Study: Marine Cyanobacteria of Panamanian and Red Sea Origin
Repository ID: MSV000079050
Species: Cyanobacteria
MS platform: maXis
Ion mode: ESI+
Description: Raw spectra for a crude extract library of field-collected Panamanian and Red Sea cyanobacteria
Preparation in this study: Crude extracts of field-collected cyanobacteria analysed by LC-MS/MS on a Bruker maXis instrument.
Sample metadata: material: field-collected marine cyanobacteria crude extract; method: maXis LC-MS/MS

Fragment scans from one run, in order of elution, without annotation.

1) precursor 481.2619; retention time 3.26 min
481.2621 ... 100
295.1190 ... 11
283.1483 ... 9
125.0192 ... 9
191.0294 ... 8
356.2159 ... 8
365.9165 ... 8
279.1259 ... 8
293.1472 ... 6
479.2779 ... 6
239.0913 ... 6

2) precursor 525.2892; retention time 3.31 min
525.2883 ... 100
372.2473 ... 9
222.9788 ... 9
425.2107 ... 9
452.0694 ... 9
254.1103 ... 7
141.0025 ... 6

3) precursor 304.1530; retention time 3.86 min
304.1517 ... 100
178.0442 ... 12
242.1242 ... 8
247.1041 ... 8
102.0899 ... 7
243.1341 ... 7
189.1318 ... 7
212.0971 ... 7
257.2541 ... 7
243.0995 ... 7
302.1943 ... 7
205.1312 ... 6
272.1574 ... 5
171.0994 ... 5

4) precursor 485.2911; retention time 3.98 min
466.3140 ... 100
412.2869 ... 73
485.2910 ... 62
448.3044 ... 49
470.2791 ... 46
337.2572 ... 44
430.2939 ... 39
413.2689 ... 36
471.2928 ... 26
431.3009 ... 25
449.3011 ... 25
467.3155 ... 23
278.1821 ... 21
176.7966 ... 20

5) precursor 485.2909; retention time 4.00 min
485.2865 ... 100
412.2879 ... 100
466.3194 ... 83
337.2532 ... 81
430.3038 ... 64
413.2704 ... 50
470.2868 ... 45
431.2921 ... 40
213.1627 ... 34
449.3082 ... 32
483.2459 ... 31
181.0825 ... 30
355.2603 ... 27
175.1504 ... 26

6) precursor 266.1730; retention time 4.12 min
219.1744 ... 100
203.1425 ... 29
220.1793 ... 22
204.1476 ... 10
264.2299 ... 8
165.1352 ... 7
119.0836 ... 7
229.1413 ... 7
264.1574 ... 6
243.0594 ... 6
253.8647 ... 6
149.0973 ... 5
242.1239 ... 5
208.1474 ... 5

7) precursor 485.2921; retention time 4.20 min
412.2838 ... 100
466.3143 ... 91
485.2892 ... 91
430.2939 ... 64
448.3055 ... 46
337.2552 ... 43
431.2986 ... 41
470.2875 ... 37
413.2853 ... 34
476.2830 ... 29
319.2428 ... 28
338.2526 ... 23
467.3165 ... 22
449.3082 ... 16

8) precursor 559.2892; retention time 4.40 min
559.2880 ... 100
557.2729 ... 2
231.1390 ... 2
269.1335 ... 2
337.1642 ... 2
499.0073 ... 2
286.2120 ... 2
250.1712 ... 2
251.0544 ... 1
303.1544 ... 1
381.1891 ... 1
315.0657 ... 1

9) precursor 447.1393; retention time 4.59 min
306.0587 ... 100
142.0861 ... 46
307.0608 ... 36
447.1397 ... 18
414.3000 ... 12
110.0595 ... 12
400.1484 ... 11
287.0969 ... 9
321.2599 ... 9
320.0743 ... 8
175.1495 ... 8
342.1352 ... 7
179.1233 ... 7
227.1049 ... 7

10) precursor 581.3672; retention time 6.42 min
581.3664 ... 100
482.3067 ... 6
107.0869 ... 6
380.1510 ... 6
271.1539 ... 4
517.0051 ... 4

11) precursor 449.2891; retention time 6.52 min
449.2850 ... 100
419.1747 ... 18
403.1968 ... 13
447.2618 ... 12
138.1392 ... 10
277.1624 ... 9
107.0887 ... 9
160.0832 ... 9
437.1870 ... 9
401.1786 ... 8
209.1095 ... 8
425.1593 ... 7
312.1758 ... 7
241.0846 ... 7

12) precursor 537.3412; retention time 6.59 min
537.3408 ... 100
287.1396 ... 5
535.3249 ... 5
333.9338 ... 5
366.1484 ... 5
535.3997 ... 5
129.0177 ... 5
333.2037 ... 4
171.0658 ... 4
460.8051 ... 4
199.0945 ... 4
419.1806 ... 4
534.3894 ... 3
504.3385 ... 3

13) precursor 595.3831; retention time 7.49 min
595.3809 ... 100
319.2256 ... 5
331.1682 ... 4
131.0860 ... 3
509.2717 ... 3
243.1206 ... 3
321.1742 ... 2
196.1398 ... 2
515.2635 ... 2
148.0901 ... 2
156.0926 ... 2
343.1437 ... 2
593.4192 ... 2
200.0984 ... 2

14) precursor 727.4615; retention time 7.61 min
727.4578 ... 100
724.5084 ... 5
570.2907 ... 4
353.2187 ... 4
251.0869 ... 4
529.7056 ... 4
534.2882 ... 4
188.2083 ... 4
122.0657 ... 3
725.5040 ... 3
633.3413 ... 3
642.3649 ... 3
723.5096 ... 2
385.1823 ... 2

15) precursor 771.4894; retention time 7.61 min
771.4847 ... 100
636.5408 ... 6
769.4261 ... 6
685.3750 ... 6
291.2331 ... 5
448.1365 ... 5
331.2261 ... 4
149.0975 ... 4
477.3030 ... 4

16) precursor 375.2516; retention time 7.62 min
375.2475 ... 100
332.2145 ... 10
318.6734 ... 9
309.1667 ... 8
341.2009 ... 7
372.7080 ... 7
150.0468 ... 5

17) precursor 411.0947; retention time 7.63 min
411.0929 ... 100
271.1506 ... 7
409.2542 ... 7
199.1456 ... 5
245.0511 ... 5
289.2580 ... 4
393.3156 ... 4
159.1200 ... 3
284.0401 ... 3
161.0953 ... 3
215.1434 ... 3
397.2910 ... 3
409.3375 ... 3
369.1694 ... 3

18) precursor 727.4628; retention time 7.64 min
727.4612 ... 100
724.5378 ... 4
482.0795 ... 3
723.5108 ... 3
287.1525 ... 3

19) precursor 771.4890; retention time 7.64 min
771.4857 ... 100
221.0969 ... 4
519.5342 ... 4
163.1148 ... 4
767.5347 ... 4
177.1124 ... 4
385.1756 ... 3

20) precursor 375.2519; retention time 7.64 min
375.2515 ... 100
285.2603 ... 8
183.0816 ... 8
169.0997 ... 8
372.2217 ... 7
152.0553 ... 6
309.1800 ... 5

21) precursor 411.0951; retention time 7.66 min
411.0934 ... 100
163.1427 ... 9
397.2949 ... 9
271.1545 ... 9
170.0501 ... 8
370.7636 ... 8
135.1188 ... 8
171.1192 ... 7
173.1335 ... 6

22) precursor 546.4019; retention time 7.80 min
546.4011 ... 100
529.3755 ... 56
247.2051 ... 31
403.2351 ... 29
530.3737 ... 28
209.1200 ... 25
121.0639 ... 19
133.0826 ... 15
248.2083 ... 15
291.2258 ... 15
165.0912 ... 13
122.0680 ... 12
177.1254 ... 11
544.4355 ... 11

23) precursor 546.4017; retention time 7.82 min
529.3735 ... 100
546.4005 ... 98
247.2057 ... 44
530.3749 ... 39
209.1201 ... 21
404.2455 ... 20
105.0673 ... 19
191.1062 ... 18
119.0481 ... 16
121.0650 ... 16
147.0803 ... 15
403.2349 ... 15
291.2323 ... 14
273.2172 ... 13

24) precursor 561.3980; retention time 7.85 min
561.3960 ... 100
319.2209 ... 10
559.3588 ... 9
293.1726 ... 8
297.1348 ... 8
262.2578 ... 8
477.2625 ... 7
559.3114 ... 7

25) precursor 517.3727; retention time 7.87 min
517.3693 ... 100
293.1752 ... 10
234.0751 ... 7
514.2796 ... 6
515.3131 ... 4

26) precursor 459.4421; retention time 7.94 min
441.3214 ... 100
315.1783 ... 88
165.0902 ... 72
281.0547 ... 67
457.2726 ... 58
337.1631 ... 56
233.1810 ... 55
296.1821 ... 53
222.2813 ... 52
409.2138 ... 51
181.0528 ... 50
384.2137 ... 50
283.1848 ... 45
416.2067 ... 42

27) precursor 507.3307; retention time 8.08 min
507.3294 ... 100
193.0854 ... 14
460.3329 ... 12
505.3822 ... 12
177.0928 ... 12
155.0681 ... 11
459.3260 ... 9
133.1044 ... 9
293.1744 ... 8
184.9621 ... 8
377.2212 ... 8
151.1162 ... 7
335.2287 ... 7
316.6567 ... 7

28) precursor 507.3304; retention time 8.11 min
507.3279 ... 100
193.0863 ... 19
200.0983 ... 10
233.0527 ... 10
174.0520 ... 9
381.1851 ... 8
213.0425 ... 8
223.1032 ... 8
153.0460 ... 7
333.2347 ... 7
157.0968 ... 7
469.1915 ... 7
156.0740 ... 6
195.0033 ... 6

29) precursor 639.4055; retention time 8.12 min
639.4053 ... 100
616.2937 ... 25
481.4235 ... 22
637.3575 ... 22
637.4296 ... 21
550.3845 ... 20
328.2290 ... 17
352.1978 ... 17
172.0887 ... 16
295.1458 ... 16
367.2955 ... 15

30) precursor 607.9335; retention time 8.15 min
605.9315 ... 100
136.9709 ... 92
607.9368 ... 82
141.0733 ... 64
553.9437 ... 51
261.2182 ... 50
426.0064 ... 50
279.0712 ... 48
514.9793 ... 47
265.0228 ... 47
311.2616 ... 47
98.9989 ... 44
337.9731 ... 43
160.0231 ... 40

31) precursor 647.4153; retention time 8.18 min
647.4109 ... 100
644.4792 ... 18
467.3599 ... 16
645.4780 ... 15
313.1306 ... 13
355.2173 ... 10
278.2860 ... 9
327.2263 ... 9
201.1260 ... 9
203.0498 ... 8
201.0357 ... 8
455.1649 ... 8
309.1769 ... 7
643.4750 ... 7

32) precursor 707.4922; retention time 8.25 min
707.4938 ... 100
366.2997 ... 17
472.3663 ... 16
704.5030 ... 12
119.1196 ... 9
474.3727 ... 9
665.4069 ... 9
675.7689 ... 9
419.2236 ... 9
483.2853 ... 9
363.2200 ... 8
703.5294 ... 8
349.1740 ... 7
367.2956 ... 7

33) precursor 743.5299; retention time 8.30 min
743.5263 ... 100
741.4758 ... 6
741.3884 ... 3
425.2068 ... 3
711.5287 ... 3
454.9666 ... 2
389.2556 ... 2
173.1375 ... 2
673.4968 ... 2
307.1458 ... 2
133.0854 ... 2
498.3618 ... 2
411.2350 ... 2
703.9063 ... 1

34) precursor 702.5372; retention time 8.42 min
702.5331 ... 100
133.0863 ... 28
503.3094 ... 25
317.2024 ... 22
376.3128 ... 22
109.1010 ... 20
700.4391 ... 20
239.1104 ... 17
221.1416 ... 15
267.2737 ... 15
374.2211 ... 15
255.2161 ... 12
155.0800 ... 11
369.2538 ... 11

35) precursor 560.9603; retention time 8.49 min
560.9558 ... 100
179.0349 ... 59
558.9611 ... 55
163.0374 ... 21
177.0541 ... 20
180.0388 ... 19
427.0664 ... 15
317.1206 ... 14
199.0820 ... 14
237.1044 ... 13
149.0569 ... 13
241.0863 ... 13
173.0929 ... 13
157.0683 ... 12

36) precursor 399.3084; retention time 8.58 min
399.3075 ... 100
216.0021 ... 5
380.2484 ... 5
341.1174 ... 5
342.2166 ... 5
217.1025 ... 5
397.3608 ... 5
133.1057 ... 5
119.0856 ... 4
138.9978 ... 4

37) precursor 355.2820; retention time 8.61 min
355.2811 ... 100
353.2482 ... 12
183.0925 ... 12
353.1539 ... 8
291.2030 ... 7
160.1390 ... 7
205.1629 ... 7
134.1001 ... 5

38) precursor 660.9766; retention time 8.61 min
660.9739 ... 100
658.9824 ... 47
228.0457 ... 14
227.0611 ... 12
388.0257 ... 12
149.0916 ... 12
193.1020 ... 11
286.1098 ... 10
263.1861 ... 10
433.0649 ... 10
390.0423 ... 10
359.1206 ... 9
189.0280 ... 9
594.9883 ... 9

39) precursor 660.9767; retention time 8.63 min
660.9729 ... 100
658.9755 ... 31
136.0638 ... 12
265.0277 ... 12
228.0461 ... 12
360.0435 ... 12
390.0348 ... 12
134.9740 ... 12
192.0934 ... 12
316.0298 ... 12
425.2130 ... 12
381.2378 ... 11
625.0007 ... 11
266.0176 ... 11

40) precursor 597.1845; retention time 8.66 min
597.1835 ... 100
499.1633 ... 24
497.1619 ... 22
468.1263 ... 20
496.1574 ... 20
469.1140 ... 17
319.2316 ... 15
482.1524 ... 15
471.1310 ... 14
569.1860 ... 13
498.1652 ... 13
570.1432 ... 13
553.1697 ... 12
467.1183 ... 12

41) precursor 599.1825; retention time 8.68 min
597.1838 ... 100
569.1891 ... 48
599.1796 ... 44
482.1415 ... 41
497.1624 ... 35
573.1885 ... 25
597.2646 ... 22
568.1458 ... 20
572.1910 ... 20
499.1596 ... 20
468.1259 ... 19
495.1476 ... 18
571.1813 ... 18
553.2762 ... 18

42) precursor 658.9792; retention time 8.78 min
658.9790 ... 100
557.0048 ... 29
263.0408 ... 28
193.0967 ... 24
228.0464 ... 20
321.0858 ... 19
258.0558 ... 19
264.0210 ... 19
129.0699 ... 18
316.0660 ... 18
265.0304 ... 18
459.9719 ... 18
262.1227 ... 18
362.0504 ... 17

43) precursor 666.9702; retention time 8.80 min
664.9705 ... 100
666.9683 ... 62
663.9724 ... 48
662.9740 ... 16
597.1676 ... 14
595.1736 ... 14
156.0866 ... 10
266.0228 ... 10
327.0000 ... 10
243.0629 ... 9
451.0832 ... 9
168.0363 ... 9
352.0674 ... 9
311.2490 ... 9

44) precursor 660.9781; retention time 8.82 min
660.9760 ... 100
658.9797 ... 39
388.0332 ... 14
263.0375 ... 14
523.0336 ... 13
246.0593 ... 12
134.9762 ... 10
264.0237 ... 10
424.0106 ... 10
285.1103 ... 9
316.0789 ... 8
459.9858 ... 8
561.0012 ... 8
442.0140 ... 8

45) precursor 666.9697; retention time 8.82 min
664.9693 ... 100
663.9741 ... 42
666.9675 ... 36
595.1690 ... 11
662.9754 ... 10
228.0459 ... 10
280.0783 ... 8
597.1584 ... 7
390.0284 ... 7
495.1485 ... 7
501.0605 ... 6
634.9651 ... 6
408.0511 ... 6
509.0934 ... 5

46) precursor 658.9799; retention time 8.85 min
658.9741 ... 100
388.2466 ... 35
385.0569 ... 24
240.0533 ... 23
156.0879 ... 23
280.0779 ... 22
203.0406 ... 22
266.0609 ... 21
228.0430 ... 21
485.0560 ... 20
341.1761 ... 19
226.0376 ... 19
389.0384 ... 19
164.9694 ... 18

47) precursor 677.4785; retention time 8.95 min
677.4807 ... 100
374.3035 ... 11
483.2644 ... 8
355.2837 ... 7
177.1097 ... 7
675.4426 ... 6
339.2435 ... 6
133.0853 ... 6
341.2804 ... 6
641.4106 ... 6
343.2335 ... 6
636.9944 ... 6
351.2431 ... 5
500.4692 ... 5

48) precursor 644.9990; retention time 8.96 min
644.9963 ... 100
609.0239 ... 24
613.0029 ... 23
611.0197 ... 14
255.0770 ... 13
593.0052 ... 13
557.0361 ... 13
591.0136 ... 13
335.2545 ... 12
265.0530 ... 12
138.9917 ... 12
390.0498 ... 11
559.0222 ... 11
201.1659 ... 11

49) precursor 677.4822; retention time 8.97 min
677.4776 ... 100
317.1902 ... 10
638.0043 ... 10
638.9803 ... 9
675.1776 ... 9
305.1414 ... 8
276.1608 ... 8
406.1785 ... 8
267.3126 ... 7
369.2720 ... 7
151.0749 ... 6
359.1927 ... 6
674.9911 ... 6
675.9780 ... 6

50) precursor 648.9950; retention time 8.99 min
648.9934 ... 100
646.9977 ... 72
611.0154 ... 22
595.0027 ... 14
593.0140 ... 13
557.0338 ... 12
646.0010 ... 12
255.0691 ... 10
426.0314 ... 10
613.0186 ... 9
647.3724 ... 9
318.1013 ... 9
265.0522 ... 9
429.0388 ... 8

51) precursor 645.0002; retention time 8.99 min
645.0009 ... 100
609.0209 ... 41
611.0197 ... 36
613.0176 ... 35
265.0543 ... 27
390.0523 ... 23
426.0218 ... 21
612.0330 ... 18
557.0212 ... 17
143.0824 ... 17
593.0116 ... 17
285.0656 ... 16
193.0958 ... 16
485.0862 ... 16

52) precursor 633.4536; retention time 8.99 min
633.4513 ... 100
444.0374 ... 13
426.0317 ... 11
630.9860 ... 10
597.0049 ... 10
333.1514 ... 10
525.0479 ... 10
156.0922 ... 9
250.1774 ... 8
372.1054 ... 8
157.1073 ... 8
278.0279 ... 8
214.0509 ... 8
269.0518 ... 8

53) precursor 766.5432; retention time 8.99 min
766.5394 ... 100
764.6371 ... 25
500.3998 ... 19
236.1513 ... 15
762.5757 ... 15
502.4025 ... 12
286.0941 ... 11
347.1566 ... 11
488.1774 ... 11
178.1001 ... 11
763.6636 ... 10
433.3347 ... 9
374.2937 ... 8
749.5125 ... 7

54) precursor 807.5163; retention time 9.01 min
807.5140 ... 100
489.2859 ... 48
490.2859 ... 18
491.2946 ... 14
352.0358 ... 8
804.5983 ... 8
138.0579 ... 7
273.1880 ... 7
317.3585 ... 7
456.8101 ... 7
339.2959 ... 7
692.4272 ... 6
804.6472 ... 5
485.1122 ... 5

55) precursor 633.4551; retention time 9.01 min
633.4558 ... 100
630.9922 ... 12
631.4172 ... 9
597.0294 ... 9
390.0469 ... 8
631.5250 ... 8
598.9988 ... 8
613.4841 ... 7
505.0367 ... 7
229.1028 ... 6
168.0356 ... 5
242.0558 ... 5
318.1007 ... 5
489.0741 ... 5

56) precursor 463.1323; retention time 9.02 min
223.0644 ... 100
225.0435 ... 82
299.0615 ... 76
281.0510 ... 46
297.0809 ... 40
207.0315 ... 39
224.0639 ... 35
355.0699 ... 32
301.0573 ... 26
226.0468 ... 21
300.0598 ... 20
149.0449 ... 19
227.0374 ... 18
356.0706 ... 18

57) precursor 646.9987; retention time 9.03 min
646.9955 ... 100
644.9979 ... 43
613.0181 ... 24
611.0206 ... 17
426.0263 ... 16
593.0121 ... 15
390.0498 ... 14
265.0558 ... 13
591.0096 ... 13
555.0421 ... 12
612.0217 ... 12
609.0251 ... 11
499.9696 ... 10
428.0211 ... 10

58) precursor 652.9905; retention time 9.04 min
650.9921 ... 100
652.9920 ... 42
649.9967 ... 26
648.9940 ... 21
597.0096 ... 19
615.0226 ... 19
459.2794 ... 16
614.0165 ... 14
267.0482 ... 12
617.0145 ... 12
651.0756 ... 10
594.0102 ... 10
613.0125 ... 9
122.1056 ... 8

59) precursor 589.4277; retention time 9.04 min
589.4278 ... 100
393.2133 ... 7
231.1140 ... 7
487.2072 ... 6
407.2418 ... 6
203.0180 ... 6
317.1800 ... 6
348.2511 ... 6
335.1837 ... 5
587.4478 ... 4
505.2323 ... 4
337.1245 ... 4
500.1833 ... 4

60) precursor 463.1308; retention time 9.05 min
223.0643 ... 100
225.0435 ... 78
299.0626 ... 75
281.0508 ... 43
207.0326 ... 36
297.0826 ... 33
355.0704 ... 26
224.0650 ... 24
300.0627 ... 22
226.0449 ... 21
282.0535 ... 18
371.1005 ... 16
208.0317 ... 13
227.0412 ... 12

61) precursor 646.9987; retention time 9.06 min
646.9969 ... 100
644.9995 ... 28
611.0182 ... 15
613.0107 ... 10
573.0443 ... 9
593.0082 ... 9
521.0629 ... 9
380.2870 ... 8
265.0525 ... 8
612.0234 ... 8
426.0191 ... 8
609.0211 ... 8
487.4781 ... 7
610.0240 ... 7

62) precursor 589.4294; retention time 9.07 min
589.4277 ... 100
165.0281 ... 5
587.4888 ... 4
146.1196 ... 4
289.0486 ... 4
505.1166 ... 4
556.4531 ... 4
335.2394 ... 4
409.3372 ... 4
325.2706 ... 3
488.2272 ... 3
586.5300 ... 3
285.1834 ... 3
504.2037 ... 3

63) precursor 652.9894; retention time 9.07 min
650.9912 ... 100
652.9918 ... 51
649.9965 ... 50
648.9899 ... 33
459.2779 ... 18
650.4482 ... 11
577.0352 ... 11
613.0118 ... 10
487.4561 ... 10
650.3917 ... 10
436.1606 ... 10
651.4326 ... 10
595.1639 ... 9
615.0250 ... 9

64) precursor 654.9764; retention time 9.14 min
652.9891 ... 100
651.9972 ... 59
650.9934 ... 35
617.0104 ... 11
459.2787 ... 10
616.0195 ... 9
618.9971 ... 9
653.3582 ... 8
467.9731 ... 8
640.5059 ... 8
318.0829 ... 7
473.0886 ... 7
151.0066 ... 7
651.5571 ... 7

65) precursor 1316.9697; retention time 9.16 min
668.9758 ... 100
670.9744 ... 80
633.0005 ... 63
672.9728 ... 46
635.0007 ... 42
597.0221 ... 33
666.9733 ... 32
671.9801 ... 25
599.0222 ... 22
595.0319 ... 21
669.9819 ... 21
631.0012 ... 21
636.9939 ... 19
634.0052 ... 15

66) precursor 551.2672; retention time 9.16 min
551.2651 ... 100
312.1880 ... 20
533.2689 ... 19
299.1925 ... 18
315.1758 ... 11
549.3430 ... 9
243.1683 ... 9
548.4109 ... 9
293.1796 ... 9
311.1997 ... 9
463.2189 ... 9
467.4506 ... 9
534.2661 ... 8
341.1451 ... 8

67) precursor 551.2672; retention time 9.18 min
551.2650 ... 100
533.2625 ... 24
548.4056 ... 21
312.1911 ... 17
299.1921 ... 15
534.2546 ... 13
523.2659 ... 12
463.2151 ... 11
293.1776 ... 11
449.2303 ... 10
460.2274 ... 8
311.1940 ... 8
549.3981 ... 8
549.3334 ... 8

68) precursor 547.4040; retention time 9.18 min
545.4020 ... 100
311.1884 ... 25
293.1789 ... 15
547.4093 ... 11
533.2561 ... 11
329.2000 ... 9
312.1936 ... 7
133.1045 ... 6
463.2117 ... 6
294.1797 ... 6
534.2521 ... 6
287.2018 ... 6
313.1949 ... 6
422.2505 ... 5

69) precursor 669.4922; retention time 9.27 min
669.4910 ... 100
625.4595 ... 16
630.9979 ... 8
626.4734 ... 7
667.3873 ... 6
262.2063 ... 6
497.2982 ... 5
510.4562 ... 5
145.0997 ... 5
634.9872 ... 5
667.5195 ... 5
633.0057 ... 5
539.3626 ... 4
149.0285 ... 4

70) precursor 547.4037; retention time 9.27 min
545.4001 ... 100
311.1905 ... 83
329.1982 ... 43
521.2518 ... 38
293.1781 ... 37
547.4050 ... 31
433.1983 ... 22
421.2391 ... 15
448.2297 ... 13
476.2169 ... 13
503.2437 ... 12
312.1934 ... 12
493.2541 ... 11
545.3107 ... 11

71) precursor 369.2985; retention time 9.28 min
369.2983 ... 100
132.1027 ... 14
367.2837 ... 11
356.0936 ... 10
322.3076 ... 10
329.1973 ... 9
189.0773 ... 8
367.1788 ... 8
311.1479 ... 8
167.1401 ... 8
121.1062 ... 8
268.9772 ... 7
152.0184 ... 6
352.2180 ... 6

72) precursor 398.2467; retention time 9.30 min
398.2444 ... 100
359.2396 ... 30
357.2186 ... 12
311.1926 ... 11
190.9497 ... 9
293.1864 ... 9
123.1163 ... 9
144.0929 ... 9
145.1021 ... 9
395.2625 ... 9
185.0515 ... 8
341.2938 ... 8
396.3414 ... 8
166.0818 ... 7

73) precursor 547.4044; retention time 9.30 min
311.1895 ... 100
545.4011 ... 82
293.1760 ... 70
521.2507 ... 43
329.2023 ... 41
493.2549 ... 37
312.1903 ... 31
522.2582 ... 29
294.1850 ... 26
433.1953 ... 25
547.3984 ... 24
295.1981 ... 19
420.2411 ... 18
449.2370 ... 16

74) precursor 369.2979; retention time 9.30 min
369.2982 ... 100
132.1009 ... 9
367.2406 ... 6
128.0392 ... 6
149.1329 ... 6
155.1104 ... 6
327.6946 ... 5
309.1831 ... 4
355.0722 ... 4

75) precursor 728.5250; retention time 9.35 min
353.2674 ... 100
398.2444 ... 96
354.2756 ... 43
399.2451 ... 27
352.2569 ... 13
333.2439 ... 12
313.2664 ... 10
488.4159 ... 10
711.5111 ... 10
394.3284 ... 10
378.3417 ... 9
400.2482 ... 8
645.5106 ... 8
321.2464 ... 8

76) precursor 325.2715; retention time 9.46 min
325.2704 ... 100
135.1176 ... 14
323.2517 ... 13
285.2787 ... 10
277.2195 ... 9
219.2056 ... 7
131.0901 ... 7
189.1620 ... 7
109.0993 ... 7
95.0886 ... 7
163.1495 ... 7
282.2843 ... 7
93.0696 ... 6
273.2607 ... 6

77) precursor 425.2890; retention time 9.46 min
425.2879 ... 100
171.0086 ... 9
325.2710 ... 7
167.1528 ... 7
423.2546 ... 7
405.2130 ... 6
155.0980 ... 6
307.2503 ... 6
383.2401 ... 6
284.6897 ... 6
422.2589 ... 6
385.2536 ... 5
407.3643 ... 5
263.2410 ... 5

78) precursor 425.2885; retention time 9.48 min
425.2872 ... 100
363.2483 ... 8
385.2245 ... 7
422.3181 ... 7
204.0932 ... 6
422.2585 ... 6
406.3228 ... 6
347.9836 ... 6
423.3364 ... 5
167.0038 ... 5
137.1024 ... 5
209.0870 ... 5
395.0212 ... 5
320.2451 ... 5

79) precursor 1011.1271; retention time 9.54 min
681.4123 ... 100
682.4219 ... 48
681.9122 ... 31
683.4138 ... 14
682.9063 ... 12
684.4307 ... 9
349.2748 ... 7
663.4041 ... 6
682.1387 ... 6
271.1309 ... 6
319.2142 ... 5
504.3531 ... 5
644.9802 ... 5
683.4963 ... 4

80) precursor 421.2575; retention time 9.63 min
421.2560 ... 100
171.1374 ... 23
153.0539 ... 15
125.0579 ... 7
172.1393 ... 7
171.0622 ... 6
149.0235 ... 3
317.2052 ... 3
361.2281 ... 3
154.0572 ... 2
207.1732 ... 2
159.8044 ... 2
107.0481 ... 2
239.1212 ... 2

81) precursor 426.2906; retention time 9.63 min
426.2896 ... 100
424.2760 ... 6
315.1158 ... 6
423.2756 ... 6
320.1916 ... 5
383.2206 ... 5
302.1411 ... 4
228.2664 ... 4
301.1364 ... 4
420.9711 ... 4
277.2047 ... 3
337.2027 ... 3

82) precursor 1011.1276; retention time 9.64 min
681.4113 ... 100
682.4152 ... 55
681.9155 ... 35
683.4164 ... 15
682.9122 ... 6
684.4258 ... 5
527.3047 ... 3
679.4319 ... 3
678.9406 ... 2
641.4173 ... 2
621.4020 ... 2
660.4292 ... 2
349.2703 ... 2
352.2042 ... 2

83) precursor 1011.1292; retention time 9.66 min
681.4116 ... 100
682.4133 ... 48
681.9124 ... 37
682.9158 ... 10
683.4154 ... 9
1011.1344 ... 4
659.4337 ... 3
109.1009 ... 3
622.8847 ... 3
352.1977 ... 3
581.4008 ... 2
641.4202 ... 2
303.1990 ... 2
679.4314 ... 2

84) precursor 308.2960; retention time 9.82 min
308.2948 ... 100
233.2276 ... 12
251.2381 ... 10
198.1927 ... 9
109.1010 ... 7
114.0880 ... 7
198.2151 ... 6
161.0641 ... 6
233.2543 ... 6
253.1559 ... 5
123.1129 ... 5
184.1679 ... 5
238.2119 ... 5
97.0642 ... 4

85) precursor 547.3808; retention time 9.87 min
177.0888 ... 100
371.2406 ... 34
413.2862 ... 23
193.1194 ... 21
253.1434 ... 19
325.1982 ... 19
295.1852 ... 18
223.1289 ... 18
443.2962 ... 11
178.0916 ... 11
372.2415 ... 10
367.2442 ... 9
207.0980 ... 9
414.2896 ... 7

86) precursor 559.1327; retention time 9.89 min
559.1317 ... 100
225.0421 ... 12
373.0983 ... 9
301.0629 ... 9
223.0583 ... 7
224.0623 ... 7
372.1020 ... 6
121.1010 ... 6
227.0432 ... 6
358.0675 ... 6
325.2399 ... 6
283.0445 ... 5
286.0097 ... 5
263.1538 ... 5

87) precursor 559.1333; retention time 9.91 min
559.1311 ... 100
373.0945 ... 10
301.0541 ... 8
374.1030 ... 8
357.0654 ... 8
225.0488 ... 7
209.0311 ... 7
371.1046 ... 6
299.0609 ... 6
223.0655 ... 6
286.0031 ... 5
557.4062 ... 5
372.1050 ... 5
269.2278 ... 5

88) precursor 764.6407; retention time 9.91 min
764.6404 ... 100
500.3912 ... 29
236.1460 ... 20
399.2361 ... 16
482.3782 ... 14
762.6813 ... 13
288.1376 ... 12
401.2072 ... 12
399.2064 ... 12
501.3921 ... 11
456.3146 ... 10
335.2506 ... 10
634.2403 ... 9
761.6712 ... 9

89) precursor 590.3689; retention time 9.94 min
533.2510 ... 100
590.3663 ... 45
588.5131 ... 37
534.2573 ... 27
461.2294 ... 17
531.2404 ... 10
470.3292 ... 10
460.2340 ... 9
431.1886 ... 9
307.1842 ... 8
433.2046 ... 8
459.2288 ... 8
545.3280 ... 8
577.5176 ... 8

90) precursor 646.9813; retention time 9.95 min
646.9785 ... 100
644.9810 ... 90
428.0175 ... 18
612.9877 ... 12
643.9824 ... 12
611.0024 ... 11
465.9968 ... 10
580.9844 ... 10
168.0329 ... 10
463.9965 ... 10
612.0036 ... 9
545.0165 ... 9
433.0939 ... 9
303.0273 ... 9

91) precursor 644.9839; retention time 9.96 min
644.9838 ... 100
642.9874 ... 42
611.0056 ... 14
426.0241 ... 12
609.0052 ... 12
462.0030 ... 10
578.9923 ... 10
428.0226 ... 10
390.0464 ... 9
354.0687 ... 9
469.0672 ... 8
501.9708 ... 8
433.0941 ... 7
543.0181 ... 7
